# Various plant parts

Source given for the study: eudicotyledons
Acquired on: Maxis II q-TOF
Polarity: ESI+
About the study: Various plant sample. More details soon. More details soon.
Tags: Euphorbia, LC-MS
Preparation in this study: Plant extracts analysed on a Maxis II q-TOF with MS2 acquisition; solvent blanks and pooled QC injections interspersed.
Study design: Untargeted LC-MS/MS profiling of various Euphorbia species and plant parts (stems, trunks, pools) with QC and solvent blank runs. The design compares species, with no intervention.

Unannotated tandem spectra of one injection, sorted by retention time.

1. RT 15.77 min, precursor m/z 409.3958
25 to 60%: m/z 217.195	205.198	203.180	177.163	189.164	163.147	135.116
over 60%: m/z 191.181	109.101	259.241

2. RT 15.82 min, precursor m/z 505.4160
5 to 25%: m/z 329.247	487.379	245.118	409.384	357.241	199.113	217.124
25 to 60%: m/z 490.417	427.395
over 60%: m/z 489.412

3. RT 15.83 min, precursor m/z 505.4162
5 to 25%: m/z 488.376	245.120	427.393	217.122	409.383
25 to 60%: m/z 490.420	329.246	375.254	487.375
over 60%: m/z 489.412

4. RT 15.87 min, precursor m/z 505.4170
5 to 25%: m/z 375.251	217.124	329.247	199.114	301.214	471.404
25 to 60%: m/z 490.419	487.377	245.119
over 60%: m/z 489.416

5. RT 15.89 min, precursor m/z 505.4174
5 to 25%: m/z 487.378	217.122	245.119	329.246	375.247	491.423	199.113	471.405
25 to 60%: m/z 490.413
over 60%: m/z 489.414

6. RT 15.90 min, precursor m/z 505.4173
5 to 25%: m/z 217.121	245.118	329.247	375.253	471.417	301.217	491.418
25 to 60%: m/z 490.418	487.376
over 60%: m/z 489.415

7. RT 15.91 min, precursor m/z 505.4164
5 to 25%: m/z 487.379	217.123	245.121	491.414	503.397	375.249	488.384	143.090
25 to 60%: m/z 490.421
over 60%: m/z 489.416

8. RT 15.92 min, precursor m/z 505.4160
5 to 25%: m/z 487.372	329.250	491.418	301.216	375.251	245.116	426.383	217.132
25 to 60%: m/z 490.415
over 60%: m/z 489.415

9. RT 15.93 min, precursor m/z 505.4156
5 to 25%: m/z 487.380	426.380	301.225	245.119	491.416	488.391	329.248	472.396
25 to 60%: m/z 490.419
over 60%: m/z 489.417

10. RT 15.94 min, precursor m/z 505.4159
5 to 25%: m/z 426.376	487.372	491.422	329.246	245.117	488.374	143.083	375.250
25 to 60%: m/z 490.416
over 60%: m/z 489.416

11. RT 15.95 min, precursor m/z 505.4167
5 to 25%: m/z 487.375	191.180	329.246	427.385	192.182	227.104	189.090
25 to 60%: m/z 490.419	426.385
over 60%: m/z 489.414

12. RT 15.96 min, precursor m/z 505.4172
5 to 25%: m/z 487.368	427.380	329.246	227.109	471.398	503.389	491.414
25 to 60%: m/z 490.416	426.381
over 60%: m/z 489.414

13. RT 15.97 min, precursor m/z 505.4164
5 to 25%: m/z 487.380	491.416	191.178	192.182	301.213	375.250	427.393
25 to 60%: m/z 426.376	490.418
over 60%: m/z 489.415

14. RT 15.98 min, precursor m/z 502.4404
5 to 25%: m/z 203.180	217.196	189.166	233.192	407.366	485.397	192.184
25 to 60%: m/z 191.179	426.382
over 60%: m/z 425.378

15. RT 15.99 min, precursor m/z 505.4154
5 to 25%: m/z 487.383	471.404	217.196	192.182	427.386	191.182	301.217
25 to 60%: m/z 426.379	490.418
over 60%: m/z 489.414

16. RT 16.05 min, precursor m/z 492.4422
up to 5%: m/z 223.119	239.114	474.410	171.015	458.391	475.295
5 to 25%: m/z 477.400	457.389
25 to 60%: m/z 476.402
over 60%: m/z 475.400

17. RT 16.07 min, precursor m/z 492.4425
up to 5%: m/z 474.415	223.119	171.014	458.392	239.112	475.297
5 to 25%: m/z 477.399	457.389
25 to 60%: m/z 476.402
over 60%: m/z 475.400

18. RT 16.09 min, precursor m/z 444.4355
5 to 25%: m/z 410.387	163.148	149.133	207.175	205.196
25 to 60%: m/z 409.384	191.180	219.211	428.397
over 60%: m/z 427.394

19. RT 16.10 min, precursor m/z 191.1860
5 to 25%: m/z 93.070	95.085	148.055	105.037	128.991
25 to 60%: m/z 133.065	122.102	109.101
over 60%: m/z 121.100	135.117

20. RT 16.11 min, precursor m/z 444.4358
5 to 25%: m/z 163.148	149.133	410.386	109.101	207.175
25 to 60%: m/z 409.383	219.211	191.180	428.398
over 60%: m/z 427.394

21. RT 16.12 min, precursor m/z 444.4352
5 to 25%: m/z 163.148	137.132	95.085
25 to 60%: m/z 409.383	191.180	219.212	428.397	149.132	109.101
over 60%: m/z 427.394

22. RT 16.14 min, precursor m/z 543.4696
5 to 25%: m/z 191.183	426.380	407.364	203.178	205.194	109.100	95.085	121.105	189.165
over 60%: m/z 425.377

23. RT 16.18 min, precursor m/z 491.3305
up to 5%: m/z 476.405	459.308
5 to 25%: m/z 475.401
over 60%: m/z 489.316

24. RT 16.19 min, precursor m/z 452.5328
over 60%: m/z 450.377

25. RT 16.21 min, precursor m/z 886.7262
5 to 25%: m/z 410.372	726.651	280.265	708.641	688.622
25 to 60%: m/z 725.648	409.367	707.637
over 60%: m/z 724.645	706.632

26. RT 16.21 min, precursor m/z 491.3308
up to 5%: m/z 457.386
5 to 25%: m/z 476.404	489.405
25 to 60%: m/z 475.400
over 60%: m/z 489.315

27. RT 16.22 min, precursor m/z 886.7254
5 to 25%: m/z 410.370	726.650	688.622	850.675	868.687
25 to 60%: m/z 725.648	409.368	707.637
over 60%: m/z 724.644	706.633

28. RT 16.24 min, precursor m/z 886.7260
5 to 25%: m/z 726.648	410.370	688.620	708.639	868.684
25 to 60%: m/z 725.647	409.368	707.637
over 60%: m/z 724.644	706.634

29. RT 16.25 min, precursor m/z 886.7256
5 to 25%: m/z 410.369	726.650	688.625	868.686	582.508
25 to 60%: m/z 725.648	409.367	707.636
over 60%: m/z 724.643	706.633

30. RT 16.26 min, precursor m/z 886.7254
5 to 25%: m/z 726.645	688.618	410.369	708.636	868.688
25 to 60%: m/z 725.648	409.367	707.636
over 60%: m/z 724.643	706.633

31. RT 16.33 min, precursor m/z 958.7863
5 to 25%: m/z 940.742	796.697	941.744	742.671
25 to 60%: m/z 760.679	779.696	466.433	761.684
over 60%: m/z 465.429	778.691

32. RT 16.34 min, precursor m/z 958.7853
5 to 25%: m/z 796.699	797.702	941.745
25 to 60%: m/z 779.692	466.433	761.684	940.741
over 60%: m/z 465.429	778.690	760.678

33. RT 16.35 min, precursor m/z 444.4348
5 to 25%: m/z 109.101	203.179	149.132	189.164	217.196
25 to 60%: m/z 191.180	410.386	427.393	137.132
over 60%: m/z 409.383

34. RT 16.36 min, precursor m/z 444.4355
5 to 25%: m/z 137.132	189.164	203.180	149.133	259.242	109.100
25 to 60%: m/z 410.386	191.180	427.393
over 60%: m/z 409.383

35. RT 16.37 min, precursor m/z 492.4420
up to 5%: m/z 171.015	458.386	475.475	239.116	223.116
5 to 25%: m/z 477.401	457.390	490.316
25 to 60%: m/z 476.402
over 60%: m/z 475.399

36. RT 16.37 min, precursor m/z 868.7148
up to 5%: m/z 261.223
5 to 25%: m/z 688.621	313.092	708.641	689.624
25 to 60%: m/z 707.637
over 60%: m/z 706.631

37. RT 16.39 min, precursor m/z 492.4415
up to 5%: m/z 490.317	475.473	171.014	239.117	458.392	223.119
5 to 25%: m/z 477.398	457.388
25 to 60%: m/z 476.401
over 60%: m/z 475.398

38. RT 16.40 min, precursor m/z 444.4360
5 to 25%: m/z 427.393	137.132	203.180	189.164	109.101	149.133	123.116
25 to 60%: m/z 191.180	410.386
over 60%: m/z 409.383

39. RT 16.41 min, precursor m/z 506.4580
up to 5%: m/z 472.403	475.403	492.422	490.472	474.401	237.137
5 to 25%: m/z 471.404	491.416
25 to 60%: m/z 490.416
over 60%: m/z 489.414

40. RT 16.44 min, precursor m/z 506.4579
up to 5%: m/z 471.404	475.406	237.135	474.416	80.948
5 to 25%: m/z 491.412
25 to 60%: m/z 490.415
over 60%: m/z 489.415

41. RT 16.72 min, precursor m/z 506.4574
up to 5%: m/z 472.413	475.421	489.498	492.415	153.040
5 to 25%: m/z 471.404	491.421
25 to 60%: m/z 490.417
over 60%: m/z 489.415

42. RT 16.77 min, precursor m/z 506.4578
up to 5%: m/z 472.407	475.407	492.420
5 to 25%: m/z 491.416	471.404
25 to 60%: m/z 490.418
over 60%: m/z 489.416

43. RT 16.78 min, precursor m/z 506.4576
up to 5%: m/z 472.405	475.397
5 to 25%: m/z 491.414	471.403
25 to 60%: m/z 490.418
over 60%: m/z 489.416

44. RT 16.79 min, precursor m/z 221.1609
5 to 25%: m/z 105.070	119.085	91.056	135.115	133.098	221.157
25 to 60%: m/z 203.147	175.149	147.081
over 60%: m/z 133.065

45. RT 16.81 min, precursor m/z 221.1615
5 to 25%: m/z 119.050	133.103
25 to 60%: m/z 175.148	147.080	105.069	135.121	119.083	107.050
over 60%: m/z 133.066	203.143

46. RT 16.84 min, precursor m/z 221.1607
5 to 25%: m/z 133.101	135.116	107.046
25 to 60%: m/z 147.081	175.146	119.083	105.068	151.079
over 60%: m/z 133.063	203.144

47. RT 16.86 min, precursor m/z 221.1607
5 to 25%: m/z 135.114	107.051	119.048	119.088	165.092
25 to 60%: m/z 175.150	147.080	105.071
over 60%: m/z 133.064	203.144

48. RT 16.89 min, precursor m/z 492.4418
up to 5%: m/z 223.117	450.376	474.417	475.467	171.014
5 to 25%: m/z 477.402	457.388	449.374
25 to 60%: m/z 476.402
over 60%: m/z 475.401

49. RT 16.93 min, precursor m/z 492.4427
up to 5%: m/z 449.379	474.416	458.393	171.015	450.379	223.119
5 to 25%: m/z 477.400	457.392
25 to 60%: m/z 476.401
over 60%: m/z 475.400

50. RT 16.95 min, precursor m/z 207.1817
5 to 25%: m/z 147.117	190.167	133.103	163.148	136.122	107.085	95.086	151.112
25 to 60%: m/z 135.118
over 60%: m/z 189.164

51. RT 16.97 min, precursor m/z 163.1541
5 to 25%: m/z 108.090	99.010	91.052	105.066	104.047	130.082	135.115
25 to 60%: m/z 121.102	93.069
over 60%: m/z 107.085

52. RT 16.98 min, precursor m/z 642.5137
5 to 25%: m/z 455.335	253.072	309.133	230.075	325.202	193.050
25 to 60%: m/z 211.061	341.196
over 60%: m/z 213.077	229.071

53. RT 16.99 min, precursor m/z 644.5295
5 to 25%: m/z 455.337	229.071	214.079	325.201	456.340	211.059	341.196	343.213	253.072
over 60%: m/z 213.077

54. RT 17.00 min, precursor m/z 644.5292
up to 5%: m/z 253.071	139.075	167.071
5 to 25%: m/z 455.337	214.080	325.201	456.340	229.072	343.211
over 60%: m/z 213.077

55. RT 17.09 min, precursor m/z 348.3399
up to 5%: m/z 332.289	257.253	123.119
5 to 25%: m/z 240.240	330.312	109.099
25 to 60%: m/z 331.286	314.278
over 60%: m/z 313.274	239.238

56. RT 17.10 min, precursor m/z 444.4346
5 to 25%: m/z 428.396	233.191	205.195	149.132	425.378	245.190
25 to 60%: m/z 191.180	410.386
over 60%: m/z 409.382	427.393

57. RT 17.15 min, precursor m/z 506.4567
up to 5%: m/z 475.400	165.055	472.405
5 to 25%: m/z 491.416	471.404	489.473
25 to 60%: m/z 490.417
over 60%: m/z 489.416

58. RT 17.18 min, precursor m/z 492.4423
up to 5%: m/z 458.389	171.014	239.113	223.119	490.418
5 to 25%: m/z 477.401	457.388
25 to 60%: m/z 476.402
over 60%: m/z 475.400

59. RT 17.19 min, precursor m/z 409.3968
5 to 25%: m/z 219.211	135.117	163.148	95.085
25 to 60%: m/z 205.196	149.132	203.180	109.101	217.195
over 60%: m/z 191.180

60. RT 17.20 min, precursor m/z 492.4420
up to 5%: m/z 223.119	171.016	458.392	239.114
5 to 25%: m/z 477.402	457.390
25 to 60%: m/z 476.401
over 60%: m/z 475.400

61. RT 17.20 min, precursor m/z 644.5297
5 to 25%: m/z 231.087	343.211	212.064	455.337	214.079	193.049	453.324	323.185
over 60%: m/z 211.061	213.076

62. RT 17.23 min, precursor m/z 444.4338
25 to 60%: m/z 205.195	203.180	149.132	109.102	410.387	217.195	426.381
over 60%: m/z 409.384	191.180	425.378

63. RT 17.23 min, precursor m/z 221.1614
5 to 25%: m/z 135.117	105.069	133.100	107.050	185.133
25 to 60%: m/z 203.142	147.079	119.085	175.147
over 60%: m/z 133.065

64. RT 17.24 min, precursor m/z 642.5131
up to 5%: m/z 454.331	342.198
5 to 25%: m/z 453.322	323.185	341.196	229.071	212.064	213.075	193.050
over 60%: m/z 211.062

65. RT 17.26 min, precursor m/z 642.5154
5 to 25%: m/z 229.072	453.320	341.196	323.186	213.076	212.065	268.118	193.051	454.326
over 60%: m/z 211.061

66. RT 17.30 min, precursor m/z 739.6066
5 to 25%: m/z 550.409	251.093	309.153	269.102	311.112	439.287	551.415
25 to 60%: m/z 326.160	438.286
over 60%: m/z 308.150

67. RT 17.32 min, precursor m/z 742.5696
5 to 25%: m/z 309.154	252.096	381.229	423.238	554.377
25 to 60%: m/z 311.114	269.103	308.150	553.372
over 60%: m/z 251.092

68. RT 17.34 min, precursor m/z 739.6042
5 to 25%: m/z 251.092	309.153	550.409	269.103	311.112	439.288	306.133
25 to 60%: m/z 326.160	438.286
over 60%: m/z 308.150

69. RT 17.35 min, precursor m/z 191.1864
5 to 25%: m/z 83.085	96.087	123.119	81.069
25 to 60%: m/z 107.085	109.100	149.131
over 60%: m/z 135.116	95.085	121.101

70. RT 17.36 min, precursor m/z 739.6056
up to 5%: m/z 290.142
5 to 25%: m/z 438.285	309.152	550.410	551.414	420.275	439.290	306.135
25 to 60%: m/z 326.160
over 60%: m/z 308.150

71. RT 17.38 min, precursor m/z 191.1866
5 to 25%: m/z 149.131	93.070	123.116	163.150	122.104
25 to 60%: m/z 109.101	107.085
over 60%: m/z 121.101	135.117	95.085

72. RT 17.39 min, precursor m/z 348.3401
5 to 25%: m/z 331.309	314.278	290.162	95.082	313.321	123.115	329.290
25 to 60%: m/z 331.282
over 60%: m/z 313.275	239.237

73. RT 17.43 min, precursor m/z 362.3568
5 to 25%: m/z 327.271	327.301	347.318	93.037	75.026	313.292
25 to 60%: m/z 330.318	346.320	331.309
over 60%: m/z 345.319

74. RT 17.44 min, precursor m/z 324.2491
up to 5%: m/z 240.125	290.201
5 to 25%: m/z 308.212	223.117	239.114	289.201	171.013	137.007	309.213
over 60%: m/z 307.212

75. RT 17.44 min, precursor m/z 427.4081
5 to 25%: m/z 163.148	219.211	135.116	217.195	192.183
25 to 60%: m/z 205.195	409.384	109.101	149.133
over 60%: m/z 191.180

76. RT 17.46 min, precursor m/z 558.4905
up to 5%: m/z 411.308	541.443	300.189	113.132
5 to 25%: m/z 299.184	188.064	170.054	141.054
over 60%: m/z 187.061	169.050

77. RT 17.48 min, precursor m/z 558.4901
up to 5%: m/z 113.133	541.442	411.309	300.191
5 to 25%: m/z 299.186	188.064	170.054	141.056
over 60%: m/z 187.060	169.050

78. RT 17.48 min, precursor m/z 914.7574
5 to 25%: m/z 438.401	754.677	716.653	280.263	736.665
25 to 60%: m/z 753.681	437.398	735.668
over 60%: m/z 752.676	734.664

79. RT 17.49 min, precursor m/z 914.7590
5 to 25%: m/z 438.402	754.683	280.264	736.668	896.719
25 to 60%: m/z 753.678	437.399	735.668
over 60%: m/z 752.676	734.664

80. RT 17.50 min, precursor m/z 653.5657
5 to 25%: m/z 280.118	262.108	265.126	394.259	225.077	283.138	192.139	243.087
25 to 60%: m/z 282.134
over 60%: m/z 264.124

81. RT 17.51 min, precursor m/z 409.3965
25 to 60%: m/z 205.195	149.133	219.212	203.179	217.196	109.101	135.116	95.085	163.149
over 60%: m/z 191.179

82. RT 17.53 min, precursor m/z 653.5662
5 to 25%: m/z 225.076	265.128	394.259	392.241	281.121	283.137
25 to 60%: m/z 280.119	262.108
over 60%: m/z 264.124	282.134

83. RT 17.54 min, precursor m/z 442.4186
5 to 25%: m/z 163.148	191.180	109.101	205.194	95.085
25 to 60%: m/z 219.211	149.132	426.381	205.159
over 60%: m/z 425.378

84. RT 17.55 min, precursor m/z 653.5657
up to 5%: m/z 225.077	392.243
5 to 25%: m/z 265.128	280.118	394.259	283.137	262.108	192.140
over 60%: m/z 264.124	282.134

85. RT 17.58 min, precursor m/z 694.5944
5 to 25%: m/z 205.196	109.100	149.132	219.208	264.122
25 to 60%: m/z 398.390	410.383	191.178
over 60%: m/z 397.384	409.382

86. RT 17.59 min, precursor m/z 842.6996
up to 5%: m/z 280.263
5 to 25%: m/z 662.607	682.621	663.609
25 to 60%: m/z 681.620
over 60%: m/z 680.619

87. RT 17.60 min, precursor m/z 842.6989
up to 5%: m/z 280.264	262.255	424.378
5 to 25%: m/z 662.608	682.623	663.608
25 to 60%: m/z 681.621
over 60%: m/z 680.618

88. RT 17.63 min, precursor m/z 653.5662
up to 5%: m/z 395.265	506.383	190.123	236.130
5 to 25%: m/z 394.259	265.126	283.138	192.139
over 60%: m/z 264.124	282.134

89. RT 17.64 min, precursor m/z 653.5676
up to 5%: m/z 395.261	190.122	236.128	262.108
5 to 25%: m/z 265.127	394.258	283.136	192.139
over 60%: m/z 264.124	282.134

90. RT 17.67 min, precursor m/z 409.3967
5 to 25%: m/z 219.211	95.084	123.117	135.117
25 to 60%: m/z 205.197	109.101	149.132	203.178	217.195
over 60%: m/z 191.179

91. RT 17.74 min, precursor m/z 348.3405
5 to 25%: m/z 331.292	221.229	186.956	290.169	332.282	307.203
25 to 60%: m/z 248.148	314.281
over 60%: m/z 313.277	239.238

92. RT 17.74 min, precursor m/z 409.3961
5 to 25%: m/z 135.116	95.085
25 to 60%: m/z 149.132	205.196	109.100	219.211	163.147	203.180	217.196
over 60%: m/z 191.180

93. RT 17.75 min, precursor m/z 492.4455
up to 5%: m/z 150.061
5 to 25%: m/z 167.070	149.059	419.352	477.397	107.048	457.390	420.357
25 to 60%: m/z 476.402
over 60%: m/z 475.400

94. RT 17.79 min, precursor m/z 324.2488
up to 5%: m/z 221.102
5 to 25%: m/z 308.211	289.202	171.014	239.111	223.120	205.105	137.010	155.016
over 60%: m/z 307.213

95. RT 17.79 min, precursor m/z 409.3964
5 to 25%: m/z 135.117
25 to 60%: m/z 149.132	109.101	219.212	217.196	203.179	163.148	95.085
over 60%: m/z 191.180	205.196

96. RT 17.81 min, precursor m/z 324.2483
up to 5%: m/z 205.108	137.008
5 to 25%: m/z 239.114	171.014	223.118	289.201	309.215	290.201
25 to 60%: m/z 308.215
over 60%: m/z 307.213

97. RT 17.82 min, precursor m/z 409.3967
25 to 60%: m/z 149.133	109.101	203.180	163.148	219.211	123.117	217.196	95.085
over 60%: m/z 191.180	205.195

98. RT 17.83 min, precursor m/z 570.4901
up to 5%: m/z 423.311	312.189	153.054	137.061
5 to 25%: m/z 311.186	200.064	182.053	109.065
over 60%: m/z 199.061	181.050

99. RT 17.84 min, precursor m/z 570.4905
up to 5%: m/z 423.309	312.190	153.055	137.061
5 to 25%: m/z 311.186	200.064	182.053	109.064
over 60%: m/z 199.061	181.050

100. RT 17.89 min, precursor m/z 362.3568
up to 5%: m/z 332.323
5 to 25%: m/z 327.306	93.037	347.324	313.294
25 to 60%: m/z 330.319	346.323	331.310	327.272
over 60%: m/z 345.318
